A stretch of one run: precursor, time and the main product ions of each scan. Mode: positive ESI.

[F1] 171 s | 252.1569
strong (>30%): 252.1568
medium (5-30%): 59.0496 84.9599 193.0837 210.9512 218.9285 228.9615

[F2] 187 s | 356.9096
strong (>30%): 90.9766 220.9347
medium (5-30%): 288.9214
weak (<5%): 179.9841

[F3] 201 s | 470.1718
strong (>30%): 191.0491 383.1039
medium (5-30%): 86.0967 192.0568 298.1411 367.1090 384.1067 396.1349 470.1730
weak (<5%): 134.9985 411.1585

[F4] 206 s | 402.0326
strong (>30%): 132.0768 379.0162
medium (5-30%): 90.0549 210.1861 232.9285 250.9392 299.0582 317.0701 361.0076
weak (<5%): 135.0031 380.0202

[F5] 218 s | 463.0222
strong (>30%): 417.0153 435.0259
medium (5-30%): 60.0813 119.0493 127.0323 152.0475 333.0630 385.0470 418.2185
weak (<5%): 115.0473 285.1431 307.7642 344.1432 356.2862 367.0402

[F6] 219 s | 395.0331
strong (>30%): 367.0388 385.0491
medium (5-30%): 349.0269 355.0441 368.0422 370.0244 386.0544
weak (<5%): 298.9355

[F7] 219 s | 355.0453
strong (>30%): 355.0452
medium (5-30%): 121.0650 149.0595 308.8986
weak (<5%): 56.9185 74.9069 90.9770 188.1838 255.8556 323.0997 335.1459

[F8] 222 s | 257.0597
strong (>30%): 211.0279 229.0386
medium (5-30%): 56.9652 140.0682 193.0173 212.0314 232.9287 250.9382
weak (<5%): 84.9599 119.0493 204.9339 234.0432 235.0083

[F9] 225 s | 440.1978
strong (>30%): 192.0566 353.1296
medium (5-30%): 191.0489 337.1343 354.1327 366.1612 381.1835 440.1978
weak (<5%): 268.1673 380.1788

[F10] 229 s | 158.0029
strong (>30%): 97.0076 106.9920 125.0026
medium (5-30%): 55.9349 56.9653 72.9375 88.9683 90.9477 90.9768 102.0913 125.9610 128.9508 135.9455 146.9614 153.9561
weak (<5%): 78.9973 107.9506 112.0756 114.9717

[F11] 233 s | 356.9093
strong (>30%): 90.9767 220.9349
medium (5-30%): 288.9218
weak (<5%): 91.9251

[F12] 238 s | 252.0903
strong (>30%): 203.0951 229.0745 247.0850
medium (5-30%): 56.9653 210.9511 221.1065
weak (<5%): 201.0808

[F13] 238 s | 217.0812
strong (>30%): 217.0814
medium (5-30%): 62.9822 80.9480 119.0489 157.0258 175.1117 176.9714

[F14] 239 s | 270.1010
strong (>30%): 135.0025 229.0747 247.0850
medium (5-30%): 123.0803 203.0956 221.1049 265.0946
weak (<5%): 56.9653

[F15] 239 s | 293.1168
strong (>30%): 229.0747 247.0852
medium (5-30%): 203.0955 221.1062 265.0960
weak (<5%): 153.1278 168.1022 248.0897

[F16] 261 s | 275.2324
strong (>30%): 210.9508 226.1804
medium (5-30%): 84.9599 99.9870 117.9977 161.0114 180.1748 202.0945 211.9843 228.9609 229.9949 232.9283
weak (<5%): 54.0535 58.9607 95.0853 107.0855 155.0087 163.1473 206.9789 227.1847 235.0646

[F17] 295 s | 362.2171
strong (>30%): 90.9766 113.0596
medium (5-30%): 158.9644 164.9201
weak (<5%): 80.9476 226.9520 294.8780 297.3326 362.2168

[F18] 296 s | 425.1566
strong (>30%): 425.1570
medium (5-30%): 90.9766 220.9347 288.9214 353.2471 354.2531 355.2627 371.2582 372.2610 373.2736
weak (<5%): 147.1164 159.1178 213.1650 245.1527 247.1690 305.0972 335.2361 336.2417

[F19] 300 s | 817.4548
strong (>30%): 409.1620
medium (5-30%): 355.2636 373.2732 410.1657

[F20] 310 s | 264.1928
strong (>30%): 135.0027 264.1933
medium (5-30%): 55.9197 116.9856 128.9536 177.0069

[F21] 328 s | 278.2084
strong (>30%): 80.9480 204.0440 278.2088
medium (5-30%): 90.9765 107.9667 124.0871 156.0114
weak (<5%): 64.9778 108.0445 213.9234

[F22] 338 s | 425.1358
strong (>30%): 90.9766 220.9348 288.9214
medium (5-30%): 124.9377 142.9484 425.1362

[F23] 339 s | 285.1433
strong (>30%): 62.9821 285.1436
medium (5-30%): 104.9925 119.0490
weak (<5%): 132.9868

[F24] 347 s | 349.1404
strong (>30%): 349.1413
medium (5-30%): 82.9450 90.9767
weak (<5%): 52.0646

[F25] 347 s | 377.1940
strong (>30%): 337.1044 359.1816 377.1909
medium (5-30%): 128.8943 180.9335 321.1296 349.1650
weak (<5%): 60.0171

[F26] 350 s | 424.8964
strong (>30%): 90.9766 220.9346 288.9212
weak (<5%): 220.9550

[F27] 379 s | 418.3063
strong (>30%): 132.0768
medium (5-30%): 90.0550 418.3065
weak (<5%): 114.0663

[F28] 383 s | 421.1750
strong (>30%): 421.1758
medium (5-30%): 80.9480 90.9766 339.2204
weak (<5%): 67.0549 86.0967 89.0458 99.1193 158.9647 187.1639

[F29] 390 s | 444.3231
strong (>30%): 132.0768
medium (5-30%): 90.0550 90.9763 315.1774 444.3211
weak (<5%): 53.9381 89.0592 152.8865 306.2708 336.8191

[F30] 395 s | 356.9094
strong (>30%): 90.9767 220.9346
medium (5-30%): 288.9217
